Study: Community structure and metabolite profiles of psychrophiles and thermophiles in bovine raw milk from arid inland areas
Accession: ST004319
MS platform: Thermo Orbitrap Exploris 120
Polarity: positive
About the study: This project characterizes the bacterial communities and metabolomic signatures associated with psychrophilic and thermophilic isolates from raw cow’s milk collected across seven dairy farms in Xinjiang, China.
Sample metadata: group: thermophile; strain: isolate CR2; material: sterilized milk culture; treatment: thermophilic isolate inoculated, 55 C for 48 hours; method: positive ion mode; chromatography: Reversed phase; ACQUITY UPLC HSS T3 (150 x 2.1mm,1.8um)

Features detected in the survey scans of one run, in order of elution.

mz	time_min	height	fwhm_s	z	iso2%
101.5093	0.39	3.1e5	2	-	-
158.9532	0.40	1.1e5	7	-	-
101.0117	0.41	1.4e5	4	-	-
112.5199	0.41	9.6e4	5	-	-
181.9511	0.41	9.3e4	23	-	-
238.9280	0.41	7.0e4	26	-	-
115.9720	0.42	7.1e4	25	-	-
131.9699	0.44	5.8e4	14	-	-
101.0119	0.45	1.2e5	8	-	-
158.9534	0.46	1.0e5	3	-	-
158.9543	0.47	1.0e5	2	-	-
139.9824	0.54	4.5e5	27	-	-
158.9536	0.54	8.7e4	6	-	-
101.0117	0.56	8.4e4	3	-	-
128.9509	0.57	3.3e5	4	-	-
114.9672	0.58	7.9e4	3	-	-
158.9544	0.59	6.3e4	3	-	-
125.9642	0.59	6.1e4	2	-	-
118.0865	0.61	5.7e5	1	1	-
117.9596	0.61	2.4e5	3	-	-
170.4882	0.62	9.5e4	3	-	-
235.9523	0.63	1.6e5	5	-	-
142.0512	0.63	2.0e5	1	-	-
209.9342	0.63	1.8e5	5	-	-
249.9259	0.64	4.5e5	2	-	-
221.9310	0.64	2.3e5	5	-	-
300.9370	0.64	2.0e5	1	-	-
296.9652	0.64	2.0e5	2	-	-
188.9858	0.64	8.5e4	1	-	-
385.8759	0.64	5.2e5	3	1	45
260.0103	0.64	4.6e5	3	1	25
340.9169	0.64	3.4e5	3	-	-
273.9420	0.64	2.9e5	4	-	-
164.0671	0.64	2.3e5	4	-	-
119.5145	0.64	2.1e5	4	-	-
186.4830	0.64	2.0e5	1	-	-
242.9514	0.64	1.7e5	4	-	-
116.9621	0.64	1.7e5	5	-	-
415.8686	0.64	1.7e5	3	-	-
140.5262	0.64	1.5e5	2	-	-
142.0349	0.64	9.8e4	1	-	-
299.9640	0.65	5.5e5	3	-	-
144.9570	0.65	4.5e5	4	-	-
288.9563	0.65	4.5e5	3	1	-
512.8870	0.65	4.2e5	3	-	-
162.9676	0.65	3.5e5	3	-	-
124.5002	0.65	3.4e5	3	-	-
269.0108	0.65	3.2e5	3	-	-
383.9295	0.65	2.9e5	3	-	-
355.9803	0.65	2.9e5	3	-	-
120.0128	0.65	2.6e5	2	-	-
327.9852	0.65	2.6e5	2	-	-
311.9725	0.65	2.5e5	3	-	-
306.9672	0.65	2.3e5	1	-	-
192.0619	0.65	2.0e5	3	-	-
237.0210	0.65	2.0e5	3	-	-
305.9704	0.65	2.0e5	1	-	-
275.9499	0.65	1.9e5	4	-	-
140.0558	0.65	1.8e5	3	-	-
372.9448	0.65	1.4e5	1	-	-
410.9231	0.65	1.4e5	2	-	-
132.9028	0.65	1.1e5	3	-	-
211.9717	0.65	1.0e5	3	-	-
245.9949	0.65	5.7e5	3	-	-
556.8591	0.65	5.7e5	3	-	-
401.9403	0.65	5.3e5	2	-	-
337.9698	0.65	5.0e5	2	1	35
382.9286	0.65	4.7e5	3	-	-
102.5356	0.65	4.6e5	4	-	-
418.9149	0.65	4.6e5	2	-	-
127.5035	0.65	4.1e5	3	-	-
312.9206	0.65	3.8e5	2	-	-
413.8709	0.65	3.6e5	3	-	-
310.9760	0.65	3.4e5	2	-	-
304.9693	0.65	3.2e5	3	-	-
440.9341	0.65	3.1e5	2	-	-
283.0261	0.65	3.1e5	3	-	-
183.9637	0.65	2.9e5	3	-	-
214.0050	0.65	2.6e5	4	-	-
201.9743	0.65	2.6e5	3	-	-
450.3935	0.65	2.6e5	2	-	-
395.9604	0.65	2.3e5	1	-	-
333.8786	0.65	2.2e5	3	-	-
485.8943	0.65	1.6e5	1	-	-
404.9345	0.65	1.6e5	1	-	-
284.0287	0.65	1.4e5	3	-	-
274.9151	0.66	5.5e5	3	-	-
417.9179	0.66	5.4e5	2	-	-
115.4949	0.66	4.8e5	4	-	-
460.8892	0.66	4.6e5	2	-	-
287.9595	0.66	4.4e5	3	-	-
514.8854	0.66	4.1e5	2	-	-
401.8535	0.66	4.1e5	4	-	-
432.8939	0.66	3.6e5	2	-	-
116.0020	0.66	3.4e5	4	-	-
557.8607	0.66	3.4e5	2	-	-
384.9272	0.66	3.3e5	2	-	-
268.9484	0.66	3.2e5	3	-	-
529.8655	0.66	3.0e5	2	-	-
397.9585	0.66	2.6e5	1	-	-
